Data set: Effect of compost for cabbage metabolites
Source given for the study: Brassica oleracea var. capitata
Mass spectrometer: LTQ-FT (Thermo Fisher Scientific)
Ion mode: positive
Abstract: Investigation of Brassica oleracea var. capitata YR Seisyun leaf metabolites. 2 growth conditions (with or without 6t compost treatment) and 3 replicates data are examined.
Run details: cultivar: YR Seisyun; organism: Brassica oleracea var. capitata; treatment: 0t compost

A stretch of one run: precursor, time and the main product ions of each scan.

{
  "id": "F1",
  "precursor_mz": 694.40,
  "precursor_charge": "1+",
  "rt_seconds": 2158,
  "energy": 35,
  "Mz": [596.45, 595.46, 676.53, 613.61, 614.63, 522.28, 521.36, 514.57, 504.23, 675.59, 663.59, 447.41, 413.36, 331.46, 554.28, 685.26, 430.81, 363.53],
  "ab": [999, 542, 211, 193, 105, 96, 62, 62, 61, 54, 45, 42, 34, 33, 32, 32, 31, 30]
}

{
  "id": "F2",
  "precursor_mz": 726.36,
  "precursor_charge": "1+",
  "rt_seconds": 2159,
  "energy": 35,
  "Mz": [613.58, 707.53, 609.51, 653.02, 627.28, 685.57, 664.38, 480.29, 614.59, 724.26, 600.28, 645.39, 694.20, 335.35, 497.21, 593.10, 628.70, 625.22],
  "ab": [999, 561, 374, 320, 306, 207, 182, 169, 159, 148, 147, 137, 134, 121, 121, 116, 107, 102]
}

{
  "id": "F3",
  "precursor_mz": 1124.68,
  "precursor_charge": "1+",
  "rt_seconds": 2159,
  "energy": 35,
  "Mz": [1066.61, 1065.71, 1106.68, 1105.72, 995.57, 994.53, 1095.63, 1096.70, 1037.68, 1038.63, 864.51, 863.48, 898.63, 899.58, 1062.78, 1061.75, 948.70, 949.63],
  "ab": [999, 950, 256, 207, 65, 61, 39, 35, 35, 29, 19, 18, 17, 14, 13, 13, 11, 10]
}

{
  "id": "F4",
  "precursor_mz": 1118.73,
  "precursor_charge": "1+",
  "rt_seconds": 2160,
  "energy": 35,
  "Mz": [1100.86, 561.33, 665.28, 499.17, 859.69, 1100.22, 788.75, 938.41, 330.06],
  "ab": [999, 949, 690, 674, 560, 445, 319, 301, 290]
}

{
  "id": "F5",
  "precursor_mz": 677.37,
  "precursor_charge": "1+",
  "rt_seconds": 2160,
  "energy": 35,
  "Mz": [565.32, 659.38, 599.20, 451.25, 514.72, 395.30, 525.49, 393.44, 453.23, 414.26, 449.08, 229.00, 579.30, 505.30, 412.85, 199.31, 201.48, 549.13],
  "ab": [999, 943, 914, 851, 825, 776, 764, 746, 704, 546, 500, 489, 459, 427, 418, 406, 373, 349]
}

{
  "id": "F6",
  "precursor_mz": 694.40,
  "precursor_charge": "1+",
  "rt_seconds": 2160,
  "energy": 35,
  "Mz": [596.48, 595.45, 613.60, 675.30, 614.56, 539.39, 367.22, 676.20, 521.29, 199.52, 401.33, 522.39, 438.16, 440.36, 540.70, 468.89, 497.43, 293.01],
  "ab": [999, 898, 309, 202, 81, 73, 67, 56, 51, 48, 43, 41, 41, 38, 38, 37, 36, 33]
}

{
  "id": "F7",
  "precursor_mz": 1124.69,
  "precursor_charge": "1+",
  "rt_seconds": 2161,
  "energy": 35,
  "Mz": [1065.69, 1066.62, 1105.64, 1106.62, 994.55, 995.64, 1038.70, 1037.68, 1095.63, 1096.60, 863.46, 898.58, 864.64, 1061.72, 1062.83, 949.62, 948.56, 899.69],
  "ab": [999, 827, 229, 218, 71, 60, 37, 35, 34, 29, 26, 19, 16, 15, 14, 13, 13, 11]
}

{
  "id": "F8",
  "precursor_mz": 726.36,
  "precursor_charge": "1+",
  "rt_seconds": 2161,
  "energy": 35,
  "Mz": [609.44, 613.43, 628.47, 413.29, 708.18, 611.22, 614.25, 421.46, 707.28, 627.40, 496.54, 685.33, 563.59, 299.44, 645.68, 584.10, 655.21, 587.38],
  "ab": [999, 951, 694, 452, 415, 370, 366, 350, 333, 286, 285, 232, 227, 205, 192, 189, 185, 182]
}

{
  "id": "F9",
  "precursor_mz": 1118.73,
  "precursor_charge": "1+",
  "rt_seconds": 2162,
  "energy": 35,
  "Mz": [532.36, 485.33, 839.99, 649.25, 890.55, 647.42, 1102.01, 907.21, 689.63, 794.17, 989.49, 863.99],
  "ab": [999, 971, 715, 697, 687, 603, 532, 514, 422, 411, 271, 227]
}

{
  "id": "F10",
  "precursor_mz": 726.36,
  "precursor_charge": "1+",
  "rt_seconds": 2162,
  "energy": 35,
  "Mz": [613.37, 608.50, 627.30, 609.30, 553.37, 663.99, 708.24, 685.31, 702.93, 667.50, 586.66, 412.07, 303.31, 707.28, 427.35, 428.31, 711.24, 628.96],
  "ab": [999, 772, 436, 395, 394, 243, 241, 209, 201, 190, 127, 125, 122, 119, 118, 117, 109, 102]
}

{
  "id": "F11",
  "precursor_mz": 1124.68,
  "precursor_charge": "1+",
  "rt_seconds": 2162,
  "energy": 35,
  "Mz": [1066.66, 1065.68, 1106.64, 1105.64, 995.66, 994.46, 1038.71, 1096.67, 864.52, 1095.65, 1062.68, 898.50, 1067.59, 863.53, 1037.71, 899.60],
  "ab": [999, 597, 248, 133, 64, 54, 41, 35, 24, 19, 18, 18, 17, 16, 16, 15]
}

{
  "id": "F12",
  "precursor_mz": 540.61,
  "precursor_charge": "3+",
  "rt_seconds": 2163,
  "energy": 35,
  "Mz": [736.46, 198.10, 489.48, 323.31, 317.22, 182.97, 496.60, 240.22, 360.44, 153.47, 516.71, 341.13, 301.33, 493.06, 523.15, 300.16, 284.21, 609.37],
  "ab": [999, 898, 606, 568, 492, 387, 359, 283, 282, 235, 225, 216, 203, 189, 188, 170, 159, 92]
}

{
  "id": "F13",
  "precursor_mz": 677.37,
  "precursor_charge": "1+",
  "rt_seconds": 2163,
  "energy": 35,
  "Mz": [659.36, 631.26, 595.83, 644.44, 515.36, 642.59, 539.73, 395.47, 565.00, 565.83, 414.58, 438.48, 579.30, 500.34, 505.45, 605.16, 466.21, 437.57],
  "ab": [999, 706, 462, 455, 309, 286, 227, 194, 172, 161, 158, 151, 144, 136, 135, 119, 109, 102]
}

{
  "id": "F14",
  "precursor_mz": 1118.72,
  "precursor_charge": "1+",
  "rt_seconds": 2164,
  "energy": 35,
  "Mz": [956.44, 1082.80, 1091.78, 937.22, 892.23, 1033.63, 776.64, 357.29],
  "ab": [999, 647, 553, 552, 442, 354, 164, 131]
}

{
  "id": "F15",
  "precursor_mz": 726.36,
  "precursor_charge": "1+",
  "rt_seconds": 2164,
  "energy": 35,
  "Mz": [613.51, 609.30, 608.27, 627.42, 371.40, 707.42, 644.85, 311.34, 614.67, 606.28, 689.32, 647.81, 351.41, 386.16, 656.95, 369.42, 392.35, 685.30],
  "ab": [999, 563, 562, 427, 270, 182, 147, 132, 131, 107, 106, 103, 95, 91, 90, 88, 87, 87]
}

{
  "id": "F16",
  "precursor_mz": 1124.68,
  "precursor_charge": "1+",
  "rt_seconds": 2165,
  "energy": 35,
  "Mz": [1066.67, 1065.73, 1106.80, 1105.77, 995.74, 1038.69, 994.67, 1096.75, 1062.83, 1037.71, 1095.59, 899.62, 864.54, 863.59, 1067.56, 898.54, 949.59],
  "ab": [999, 592, 196, 157, 73, 42, 41, 34, 25, 19, 16, 16, 15, 14, 14, 12, 12]
}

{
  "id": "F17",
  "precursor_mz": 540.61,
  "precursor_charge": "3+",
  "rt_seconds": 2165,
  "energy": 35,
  "Mz": [736.45, 241.12, 456.71, 374.05, 523.86, 522.54, 327.37, 378.20, 490.08, 375.52, 445.34, 482.31, 359.89, 347.36, 226.96, 191.23, 351.31, 494.87],
  "ab": [999, 466, 307, 270, 246, 208, 189, 173, 163, 143, 112, 112, 107, 106, 101, 85, 55, 55]
}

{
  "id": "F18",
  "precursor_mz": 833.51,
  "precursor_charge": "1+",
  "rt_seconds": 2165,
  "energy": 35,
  "Mz": [810.48, 759.19, 809.43, 573.36, 811.79, 815.65, 808.69, 814.60, 780.39, 693.32, 529.78, 802.80, 761.48, 751.39, 658.38, 560.34, 589.34, 670.54],
  "ab": [999, 879, 848, 587, 388, 370, 340, 328, 307, 302, 289, 274, 206, 183, 175, 160, 153, 144]
}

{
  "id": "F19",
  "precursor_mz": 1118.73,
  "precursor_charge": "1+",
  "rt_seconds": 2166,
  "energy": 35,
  "Mz": [792.31, 884.39, 666.65, 860.71, 1090.52, 1060.28, 460.45, 1082.51, 680.95, 649.33, 808.36],
  "ab": [999, 979, 861, 698, 588, 312, 275, 244, 228, 189, 161]
}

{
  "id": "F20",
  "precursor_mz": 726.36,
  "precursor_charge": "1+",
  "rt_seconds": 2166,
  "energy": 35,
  "Mz": [613.41, 627.30, 608.42, 609.31, 707.82, 703.52, 495.11, 698.62, 559.89, 614.58, 685.32, 667.38, 523.45, 417.40, 338.38, 591.65, 544.48, 637.07],
  "ab": [999, 512, 408, 322, 244, 224, 164, 161, 152, 148, 145, 138, 134, 131, 119, 118, 106, 96]
}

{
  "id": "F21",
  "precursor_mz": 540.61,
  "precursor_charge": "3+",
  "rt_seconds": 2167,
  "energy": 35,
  "Mz": [522.56, 298.97, 249.45, 361.11, 247.56, 283.27, 399.81, 482.35, 523.39, 296.24, 396.40, 736.19, 405.15, 409.32, 342.90, 504.44, 377.05, 447.65],
  "ab": [999, 645, 523, 448, 393, 341, 339, 326, 297, 254, 253, 249, 237, 176, 176, 172, 165, 121]
}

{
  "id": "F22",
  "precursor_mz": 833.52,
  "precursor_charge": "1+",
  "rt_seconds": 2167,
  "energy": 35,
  "Mz": [809.79, 573.37, 758.95, 810.62, 751.44, 781.52, 671.44, 808.64, 759.67, 771.79, 815.69, 577.27, 817.29, 356.42, 631.57, 702.58, 589.29, 694.99],
  "ab": [999, 497, 396, 369, 319, 276, 238, 226, 157, 143, 139, 128, 122, 112, 99, 94, 92, 89]
}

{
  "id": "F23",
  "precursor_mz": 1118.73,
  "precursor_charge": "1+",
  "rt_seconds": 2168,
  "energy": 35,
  "Mz": [1077.72, 1100.25, 699.48, 1071.93, 956.79, 630.50, 324.15, 790.80, 692.66, 955.95, 1016.53, 1090.31, 719.71],
  "ab": [999, 958, 846, 507, 463, 355, 265, 212, 182, 126, 126, 104, 95]
}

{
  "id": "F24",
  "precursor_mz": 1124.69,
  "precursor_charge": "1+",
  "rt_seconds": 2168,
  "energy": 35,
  "Mz": [1065.71, 1066.65, 1106.68, 1105.69, 994.61, 995.67, 1037.67, 1095.72, 1038.68, 1096.78, 863.38, 898.59, 864.63, 1062.66, 881.67, 948.61, 1061.63, 1067.47],
  "ab": [999, 903, 209, 200, 77, 64, 35, 34, 33, 33, 23, 19, 18, 13, 12, 12, 11, 11]
}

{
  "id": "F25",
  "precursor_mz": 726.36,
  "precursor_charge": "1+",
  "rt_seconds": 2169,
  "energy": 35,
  "Mz": [613.32, 608.38, 609.35, 627.39, 689.52, 685.33, 707.20, 664.30, 398.31, 628.67, 595.35, 614.61, 710.32, 431.14, 523.05, 414.86, 559.07, 666.31],
  "ab": [999, 954, 767, 588, 270, 267, 263, 261, 178, 173, 135, 122, 121, 116, 108, 107, 104, 97]
}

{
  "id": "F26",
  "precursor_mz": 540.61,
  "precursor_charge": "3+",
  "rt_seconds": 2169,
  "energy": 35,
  "Mz": [736.21, 728.00, 523.46, 405.32, 522.40, 156.31, 499.23, 526.13, 277.22, 486.22, 495.89, 510.19, 263.38, 582.88, 273.31, 482.86, 469.56, 427.15],
  "ab": [999, 766, 619, 398, 327, 306, 277, 237, 210, 200, 184, 160, 159, 145, 133, 132, 125, 123]
}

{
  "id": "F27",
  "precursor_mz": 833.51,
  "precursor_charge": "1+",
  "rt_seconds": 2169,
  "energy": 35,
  "Mz": [815.59, 759.56, 803.36, 810.51, 811.41, 809.62, 745.55, 772.94, 261.76, 576.70, 808.72, 627.26, 662.46, 819.92, 688.04, 671.36, 818.29, 787.80],
  "ab": [999, 892, 537, 478, 329, 318, 315, 293, 290, 268, 267, 259, 252, 251, 233, 224, 212, 210]
}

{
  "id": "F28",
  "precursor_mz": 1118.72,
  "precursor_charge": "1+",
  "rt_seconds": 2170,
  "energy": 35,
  "Mz": [891.33, 1084.53, 842.33],
  "ab": [999, 826, 240]
}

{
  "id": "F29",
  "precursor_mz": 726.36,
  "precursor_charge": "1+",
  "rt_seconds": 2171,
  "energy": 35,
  "Mz": [613.31, 609.41, 708.42, 627.57, 707.30, 667.28, 628.45, 608.21, 614.62, 689.39, 398.69, 443.33, 220.17, 553.34, 657.53, 679.73, 665.28, 564.64],
  "ab": [999, 560, 443, 353, 343, 258, 197, 161, 160, 140, 131, 127, 107, 106, 101, 94, 92, 87]
}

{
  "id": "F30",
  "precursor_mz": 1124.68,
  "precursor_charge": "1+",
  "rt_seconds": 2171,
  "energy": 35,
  "Mz": [1066.65, 1065.62, 1106.63, 1105.64, 994.59, 995.65, 1038.80, 1096.67, 1037.80, 1095.53, 864.66, 863.45, 899.62, 1062.71, 898.62, 1067.74, 949.67],
  "ab": [999, 561, 244, 138, 54, 52, 38, 35, 30, 29, 18, 17, 15, 13, 13, 11, 11]
}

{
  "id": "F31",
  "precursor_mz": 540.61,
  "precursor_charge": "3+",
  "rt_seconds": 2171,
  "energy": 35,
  "Mz": [522.47, 349.27, 523.08, 521.27, 736.44, 624.42, 509.31, 499.17, 475.34, 472.01, 663.45, 530.73, 420.42, 256.27, 340.35, 195.43, 257.00, 240.32],
  "ab": [999, 877, 553, 484, 420, 308, 284, 257, 247, 237, 230, 219, 190, 180, 171, 165, 130, 114]
}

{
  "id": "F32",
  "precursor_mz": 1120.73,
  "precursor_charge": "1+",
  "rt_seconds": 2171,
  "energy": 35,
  "Mz": [990.05, 1093.74, 1010.44, 853.28, 1007.68, 877.87, 973.32, 1077.19, 948.68, 964.05, 565.82, 1006.59, 592.41, 781.33, 768.57, 777.72, 890.05, 958.45],
  "ab": [999, 940, 796, 617, 588, 381, 363, 352, 308, 280, 267, 265, 261, 261, 251, 240, 235, 217]
}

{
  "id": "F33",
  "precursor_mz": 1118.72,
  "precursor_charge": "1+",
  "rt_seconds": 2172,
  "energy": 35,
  "Mz": [779.39, 817.33, 652.41, 1099.69, 955.04, 1039.35, 1100.83, 983.81, 955.80, 648.22, 863.15, 654.41, 665.42, 646.48],
  "ab": [999, 663, 601, 522, 479, 266, 246, 212, 196, 194, 161, 135, 129, 60]
}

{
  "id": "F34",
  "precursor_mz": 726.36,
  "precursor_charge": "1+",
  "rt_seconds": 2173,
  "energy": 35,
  "Mz": [613.39, 609.33, 707.53, 627.60, 708.38, 608.35, 725.99, 512.13, 685.34, 614.35, 596.03, 541.33, 629.63, 243.03, 501.31, 349.53, 415.00, 316.28],
  "ab": [999, 423, 328, 282, 233, 196, 155, 142, 139, 121, 119, 111, 109, 100, 92, 92, 85, 85]
}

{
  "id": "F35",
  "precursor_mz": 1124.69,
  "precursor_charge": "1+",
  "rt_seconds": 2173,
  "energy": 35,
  "Mz": [1065.67, 1066.65, 1106.69, 1105.63, 994.62, 995.66, 1038.64, 1037.61, 1095.60, 1096.62, 863.59, 898.54, 948.58, 864.59, 1062.73, 949.58],
  "ab": [999, 845, 230, 223, 78, 62, 45, 40, 34, 31, 26, 20, 17, 17, 13, 11]
}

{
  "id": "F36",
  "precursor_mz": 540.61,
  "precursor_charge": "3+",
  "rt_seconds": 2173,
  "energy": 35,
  "Mz": [736.94, 491.63, 736.25, 497.90, 531.44, 680.37, 525.45, 513.28, 662.39, 509.99, 534.33, 523.48, 429.40, 808.40, 456.58, 394.53, 255.26, 443.27],
  "ab": [999, 462, 373, 96, 92, 84, 68, 67, 63, 62, 59, 59, 56, 54, 38, 37, 36, 34]
}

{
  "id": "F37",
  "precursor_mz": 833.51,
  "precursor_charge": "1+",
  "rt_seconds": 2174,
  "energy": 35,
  "Mz": [573.50, 808.25, 797.21, 670.35, 809.74, 751.44, 810.52, 744.95, 811.55, 824.38, 814.51, 746.30, 816.46, 438.20, 552.29, 788.13, 702.74, 758.82],
  "ab": [999, 787, 714, 699, 678, 583, 577, 421, 395, 388, 384, 383, 369, 358, 357, 353, 333, 331]
}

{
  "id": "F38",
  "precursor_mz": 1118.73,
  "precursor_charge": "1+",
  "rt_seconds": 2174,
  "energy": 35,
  "Mz": [362.41, 874.64, 667.22, 665.77, 892.57, 1100.07, 633.24, 817.15],
  "ab": [999, 775, 653, 503, 323, 306, 189, 189]
}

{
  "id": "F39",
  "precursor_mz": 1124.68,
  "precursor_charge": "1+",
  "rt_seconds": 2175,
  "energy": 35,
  "Mz": [1065.65, 1066.65, 1105.69, 1106.63, 994.57, 995.58, 1095.64, 1037.68, 1038.65, 863.49, 1096.67, 898.61, 864.53, 1062.66, 1061.67, 949.66, 1067.59, 948.61],
  "ab": [999, 828, 238, 210, 71, 57, 43, 36, 33, 27, 27, 20, 18, 17, 15, 13, 12, 10]
}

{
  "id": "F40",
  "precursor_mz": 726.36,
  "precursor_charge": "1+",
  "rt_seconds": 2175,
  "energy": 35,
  "Mz": [613.44, 627.49, 609.50, 614.42, 608.22, 626.63, 371.51, 707.14, 579.41, 685.32, 664.40, 381.45, 564.37, 628.57, 445.31, 281.29, 611.30, 708.22],
  "ab": [999, 670, 367, 262, 259, 165, 159, 155, 154, 145, 111, 94, 86, 84, 79, 72, 68, 68]
}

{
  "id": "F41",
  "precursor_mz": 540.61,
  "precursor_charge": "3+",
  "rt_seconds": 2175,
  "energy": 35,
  "Mz": [736.83, 509.81, 491.58, 529.66, 510.41, 737.60, 728.54, 446.29, 462.45, 327.14, 369.25, 489.68, 456.40, 331.30, 1166.02, 483.80, 555.29, 666.50],
  "ab": [999, 115, 98, 72, 65, 49, 35, 32, 28, 25, 23, 18, 18, 18, 16, 14, 14, 14]
}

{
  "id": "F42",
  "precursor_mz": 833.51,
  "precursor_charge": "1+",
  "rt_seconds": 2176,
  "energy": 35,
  "Mz": [809.67, 758.81, 810.68, 759.47, 573.28, 745.39, 763.82, 671.04, 703.15, 819.39, 396.56, 808.72, 651.27, 355.09, 737.29, 588.79, 591.60, 281.26],
  "ab": [999, 658, 590, 539, 381, 375, 282, 266, 203, 201, 183, 171, 156, 149, 143, 143, 143, 142]
}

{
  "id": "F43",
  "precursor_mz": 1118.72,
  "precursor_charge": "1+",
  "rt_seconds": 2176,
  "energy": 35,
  "Mz": [499.11, 956.50, 794.04, 649.34, 1024.66, 891.72, 663.25, 600.03, 966.88, 665.13],
  "ab": [999, 921, 683, 605, 565, 562, 540, 496, 493, 368]
}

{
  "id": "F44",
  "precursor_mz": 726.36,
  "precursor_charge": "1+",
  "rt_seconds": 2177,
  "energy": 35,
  "Mz": [613.50, 627.55, 609.44, 608.58, 707.39, 596.56, 597.92, 576.89, 239.08, 553.85, 628.74, 496.41, 685.55, 365.24, 492.15, 643.99, 228.33, 333.15],
  "ab": [999, 641, 423, 397, 377, 286, 204, 197, 165, 143, 141, 127, 121, 117, 112, 106, 97, 91]
}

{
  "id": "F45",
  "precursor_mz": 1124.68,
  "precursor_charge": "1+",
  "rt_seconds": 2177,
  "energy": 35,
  "Mz": [1066.63, 1065.67, 1106.65, 1105.70, 994.61, 995.65, 1096.63, 1037.67, 1038.70, 1095.55, 863.53, 898.64, 899.56, 1062.68, 864.60, 949.55],
  "ab": [999, 806, 228, 175, 69, 63, 40, 33, 32, 25, 16, 16, 15, 14, 13, 11]
}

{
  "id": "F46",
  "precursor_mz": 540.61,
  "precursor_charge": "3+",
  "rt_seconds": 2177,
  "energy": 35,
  "Mz": [518.66, 491.73, 523.52, 524.35, 1164.90, 227.05, 449.68, 327.37, 456.94, 497.97, 466.41, 493.43, 293.25, 441.08, 340.21, 270.24, 812.55, 513.55],
  "ab": [999, 815, 740, 666, 615, 611, 578, 480, 471, 470, 449, 425, 394, 383, 365, 350, 341, 331]
}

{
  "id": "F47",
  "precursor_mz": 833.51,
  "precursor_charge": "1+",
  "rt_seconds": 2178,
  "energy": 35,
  "Mz": [809.68, 573.32, 815.29, 759.12, 717.60, 770.97, 538.50, 808.67, 813.82, 819.35, 680.87, 735.65, 797.23, 801.57, 810.55, 773.21, 669.85, 291.19],
  "ab": [999, 704, 500, 483, 356, 305, 228, 211, 205, 197, 191, 183, 182, 181, 156, 149, 140, 137]
}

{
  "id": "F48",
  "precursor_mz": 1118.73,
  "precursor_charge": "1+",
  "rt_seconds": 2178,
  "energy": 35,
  "Mz": [877.94, 907.22, 841.56, 1009.01, 895.49, 938.70, 1015.98, 908.78, 779.27],
  "ab": [999, 651, 458, 420, 350, 316, 280, 214, 111]
}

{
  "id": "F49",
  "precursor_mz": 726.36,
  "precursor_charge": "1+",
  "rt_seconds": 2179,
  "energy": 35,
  "Mz": [627.57, 609.31, 613.34, 707.76, 608.53, 685.37, 708.43, 553.44, 668.48, 330.49, 694.35, 614.54, 607.50, 564.49, 680.14, 365.57, 554.40, 611.47],
  "ab": [999, 995, 853, 681, 635, 547, 467, 401, 381, 320, 302, 224, 215, 207, 200, 184, 167, 166]
}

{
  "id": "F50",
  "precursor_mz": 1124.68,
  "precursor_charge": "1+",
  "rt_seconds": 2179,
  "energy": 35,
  "Mz": [1066.68, 1065.69, 1106.69, 1105.69, 995.60, 994.59, 1096.71, 1038.78, 1037.79, 899.56, 1062.70, 1095.62, 864.58, 863.57, 949.61, 881.53, 1067.64, 882.54],
  "ab": [999, 564, 258, 116, 74, 38, 37, 33, 28, 16, 16, 15, 15, 14, 13, 12, 12, 10]
}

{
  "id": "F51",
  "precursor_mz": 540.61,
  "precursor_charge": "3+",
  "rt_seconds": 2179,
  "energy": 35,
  "Mz": [524.69, 522.20, 327.32, 314.41, 414.28, 354.41, 171.37, 469.03, 480.43, 478.22, 513.27, 448.27, 232.05, 309.09, 373.14, 426.23, 523.19, 279.44],
  "ab": [999, 996, 681, 606, 496, 476, 466, 392, 386, 344, 308, 298, 268, 261, 244, 242, 242, 242]
}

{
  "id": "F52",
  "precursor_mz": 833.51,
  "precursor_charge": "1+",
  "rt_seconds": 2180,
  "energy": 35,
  "Mz": [573.49, 815.26, 801.95, 809.22, 810.16, 702.19, 742.04, 680.49, 591.77, 671.25, 737.40, 782.36, 759.60, 694.87, 583.99, 456.21, 723.19, 750.15],
  "ab": [999, 611, 512, 432, 408, 341, 266, 192, 164, 160, 144, 143, 139, 125, 121, 118, 113, 111]
}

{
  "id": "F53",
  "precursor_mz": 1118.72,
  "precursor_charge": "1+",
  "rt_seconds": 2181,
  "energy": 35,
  "Mz": [1088.58, 1100.85, 836.39, 1101.69, 578.58, 590.42, 744.64, 794.55, 938.87, 771.22, 485.40],
  "ab": [999, 931, 468, 424, 300, 259, 240, 216, 209, 135, 87]
}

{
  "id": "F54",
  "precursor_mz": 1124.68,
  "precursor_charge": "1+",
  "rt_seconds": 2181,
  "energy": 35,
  "Mz": [1065.68, 1066.63, 1105.69, 1106.65, 994.53, 995.69, 1037.63, 1095.67, 1096.61, 1038.77, 863.54, 898.55, 864.59, 1061.64, 1062.76, 948.58],
  "ab": [999, 869, 249, 245, 78, 61, 35, 35, 34, 33, 24, 21, 18, 15, 14, 11]
}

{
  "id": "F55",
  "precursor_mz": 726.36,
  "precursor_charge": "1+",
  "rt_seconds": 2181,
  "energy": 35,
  "Mz": [613.57, 685.51, 609.48, 627.47, 708.17, 695.42, 608.75, 645.53, 707.31, 690.50, 485.39, 614.56, 502.51, 623.52, 628.40, 315.38, 584.51, 525.31],
  "ab": [999, 245, 203, 200, 197, 176, 175, 169, 161, 161, 150, 141, 120, 115, 115, 112, 98, 98]
}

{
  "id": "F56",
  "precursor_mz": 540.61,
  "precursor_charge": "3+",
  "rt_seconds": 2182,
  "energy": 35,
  "Mz": [522.35, 679.87, 736.31, 524.40, 250.83, 214.22, 513.09, 258.89, 495.60, 426.16, 523.49, 239.11, 364.35, 310.05, 574.28, 449.39, 313.73, 427.12],
  "ab": [999, 459, 397, 343, 296, 281, 257, 227, 213, 202, 175, 145, 138, 138, 137, 115, 111, 107]
}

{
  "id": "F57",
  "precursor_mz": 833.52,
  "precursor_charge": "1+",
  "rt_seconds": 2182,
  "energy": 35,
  "Mz": [702.52, 810.30, 573.47, 809.48, 815.38, 355.89, 387.01, 317.20, 670.66, 735.72, 792.43, 751.69, 695.51, 759.33, 545.85, 808.34, 758.65, 597.41],
  "ab": [999, 770, 764, 681, 488, 388, 284, 268, 261, 226, 196, 193, 154, 139, 129, 129, 111, 109]
}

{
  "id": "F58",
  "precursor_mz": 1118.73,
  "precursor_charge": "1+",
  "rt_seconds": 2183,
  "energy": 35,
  "Mz": [486.14, 1091.11, 745.10, 827.48, 502.32, 1054.66, 1100.46, 359.52, 826.68, 615.41, 666.62, 956.28, 809.76, 871.67, 682.43],
  "ab": [999, 762, 613, 611, 583, 503, 480, 475, 474, 453, 452, 357, 357, 241, 219]
}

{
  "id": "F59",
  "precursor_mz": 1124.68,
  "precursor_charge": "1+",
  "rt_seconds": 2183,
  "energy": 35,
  "Mz": [1066.67, 1065.70, 1106.65, 1105.62, 994.60, 995.71, 1096.77, 1038.68, 863.47, 1037.72, 1095.61, 1067.58, 948.63, 1061.80, 1062.79, 864.57, 881.46, 898.60],
  "ab": [999, 962, 261, 211, 66, 64, 47, 43, 38, 31, 31, 27, 17, 15, 14, 14, 14, 12]
}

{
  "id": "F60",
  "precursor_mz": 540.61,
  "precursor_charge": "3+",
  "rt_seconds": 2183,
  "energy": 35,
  "Mz": [736.75, 491.62, 680.46, 480.90, 474.64, 404.92, 457.35, 529.50, 341.31, 420.02, 490.99, 505.33, 525.22, 1065.63, 499.26, 721.55, 513.04, 195.24],
  "ab": [999, 287, 81, 59, 53, 46, 42, 40, 36, 34, 32, 31, 31, 27, 26, 25, 25, 24]
}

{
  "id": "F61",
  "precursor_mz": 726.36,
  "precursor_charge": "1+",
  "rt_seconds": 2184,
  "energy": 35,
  "Mz": [613.52, 627.45, 628.36, 685.63, 707.50, 708.50, 608.64, 614.56, 333.35, 609.39, 612.67, 667.22, 554.02, 515.40, 418.25, 596.30, 702.90, 267.40],
  "ab": [999, 675, 510, 468, 413, 308, 277, 210, 159, 150, 142, 135, 129, 121, 115, 113, 96, 96]
}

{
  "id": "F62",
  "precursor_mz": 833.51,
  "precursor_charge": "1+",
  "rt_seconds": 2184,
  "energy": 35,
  "Mz": [815.12, 809.88, 758.81, 810.79, 800.85, 695.38, 816.01, 573.38, 689.06, 670.64, 721.50, 613.02, 642.55, 702.30, 514.10, 317.36, 755.63, 819.89],
  "ab": [999, 808, 644, 620, 505, 361, 274, 270, 269, 267, 220, 208, 185, 176, 174, 168, 155, 154]
}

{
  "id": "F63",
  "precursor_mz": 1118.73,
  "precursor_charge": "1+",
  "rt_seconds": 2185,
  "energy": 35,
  "Mz": [1020.45, 877.49, 707.55, 840.53, 648.42, 971.38, 955.42, 775.50],
  "ab": [999, 888, 527, 296, 167, 167, 157, 117]
}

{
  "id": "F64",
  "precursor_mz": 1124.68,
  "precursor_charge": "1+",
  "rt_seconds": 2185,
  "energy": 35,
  "Mz": [1066.67, 1065.71, 1106.67, 1105.66, 995.71, 994.64, 1096.70, 1038.66, 1037.68, 1095.77, 864.54, 863.46, 1062.85, 899.53, 1067.58],
  "ab": [999, 512, 242, 109, 66, 50, 35, 31, 26, 24, 22, 15, 14, 14, 14]
}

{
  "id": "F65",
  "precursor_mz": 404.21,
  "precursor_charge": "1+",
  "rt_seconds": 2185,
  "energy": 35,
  "Mz": [386.89, 372.30, 375.26, 387.78, 360.07, 264.37, 328.44, 282.58, 385.72, 313.91, 384.28, 345.53, 396.07, 150.93, 210.09],
  "ab": [999, 586, 479, 424, 267, 213, 151, 148, 128, 113, 111, 111, 91, 83, 72]
}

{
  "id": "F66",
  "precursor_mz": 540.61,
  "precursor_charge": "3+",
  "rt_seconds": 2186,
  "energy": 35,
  "Mz": [736.98, 736.35, 490.99, 481.99, 509.70, 497.79, 680.05, 491.61, 1222.54, 808.51, 525.96, 554.98, 522.44, 611.47, 626.31, 802.43, 327.15, 529.70],
  "ab": [999, 993, 158, 157, 107, 80, 75, 70, 63, 60, 56, 47, 45, 44, 41, 36, 36, 36]
}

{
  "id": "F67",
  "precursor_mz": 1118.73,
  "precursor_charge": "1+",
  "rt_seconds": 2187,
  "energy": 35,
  "Mz": [773.45, 501.50, 989.19, 910.58, 860.50],
  "ab": [999, 583, 577, 461, 414]
}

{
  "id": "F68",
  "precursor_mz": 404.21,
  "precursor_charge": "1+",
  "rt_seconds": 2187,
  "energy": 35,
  "Mz": [386.31, 372.20, 315.39, 387.32, 229.47, 323.07, 368.31, 355.28, 373.35, 384.99, 314.23, 205.80, 154.38, 195.21, 287.29, 243.12, 192.16, 389.47],
  "ab": [999, 559, 463, 399, 326, 316, 310, 291, 285, 284, 282, 224, 198, 168, 139, 113, 104, 96]
}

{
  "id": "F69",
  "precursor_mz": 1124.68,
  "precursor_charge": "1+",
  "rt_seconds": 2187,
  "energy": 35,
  "Mz": [1065.67, 1066.66, 1105.68, 1106.68, 994.61, 995.61, 1038.74, 1095.63, 1037.63, 1096.74, 863.42, 864.60, 1061.65, 898.64, 899.56, 948.49, 949.67, 1067.59],
  "ab": [999, 819, 244, 215, 81, 63, 38, 36, 33, 30, 28, 20, 14, 12, 12, 12, 11, 10]
}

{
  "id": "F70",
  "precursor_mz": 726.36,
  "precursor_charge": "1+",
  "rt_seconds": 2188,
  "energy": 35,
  "Mz": [627.52, 609.41, 613.60, 707.35, 708.36, 685.51, 270.94, 445.24, 333.01, 469.11, 658.17, 614.49, 352.36, 633.63, 567.53, 600.45, 449.11, 655.65],
  "ab": [999, 842, 737, 618, 563, 323, 242, 235, 203, 173, 162, 140, 140, 139, 138, 132, 130, 127]
}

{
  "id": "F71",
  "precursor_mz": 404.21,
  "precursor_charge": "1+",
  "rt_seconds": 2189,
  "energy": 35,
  "Mz": [387.07, 154.00, 386.21, 372.01, 373.00, 225.05, 303.25, 392.12, 376.30, 290.98, 195.04, 388.16, 287.24, 358.53, 351.25, 240.38, 309.05, 404.19],
  "ab": [999, 490, 422, 232, 195, 189, 168, 159, 156, 151, 145, 141, 126, 113, 112, 110, 110, 108]
}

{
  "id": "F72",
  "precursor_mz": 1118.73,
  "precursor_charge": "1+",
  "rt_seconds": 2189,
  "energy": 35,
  "Mz": [1056.27, 795.24, 373.15, 956.43, 486.51, 1101.01, 1058.44, 723.89, 989.14, 722.03, 794.35, 865.17],
  "ab": [999, 569, 526, 517, 502, 495, 485, 442, 311, 303, 241, 188]
}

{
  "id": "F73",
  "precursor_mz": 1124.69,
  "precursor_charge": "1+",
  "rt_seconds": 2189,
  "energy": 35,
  "Mz": [1066.67, 1065.66, 1106.66, 1105.67, 995.63, 994.64, 1038.57, 1096.66, 1095.66, 1037.63, 864.49, 863.54, 1062.81, 898.49, 899.68, 1061.68, 949.53, 1067.57],
  "ab": [999, 769, 239, 171, 77, 58, 47, 36, 29, 24, 23, 20, 19, 18, 13, 11, 11, 10]
}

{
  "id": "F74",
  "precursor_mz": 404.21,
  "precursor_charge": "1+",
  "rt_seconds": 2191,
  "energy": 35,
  "Mz": [385.59, 358.23, 362.55, 340.57, 376.33, 320.28, 393.15, 347.57, 388.79, 213.07, 315.03, 302.29, 387.09, 386.48],
  "ab": [999, 857, 601, 526, 415, 403, 338, 316, 308, 300, 291, 270, 225, 212]
}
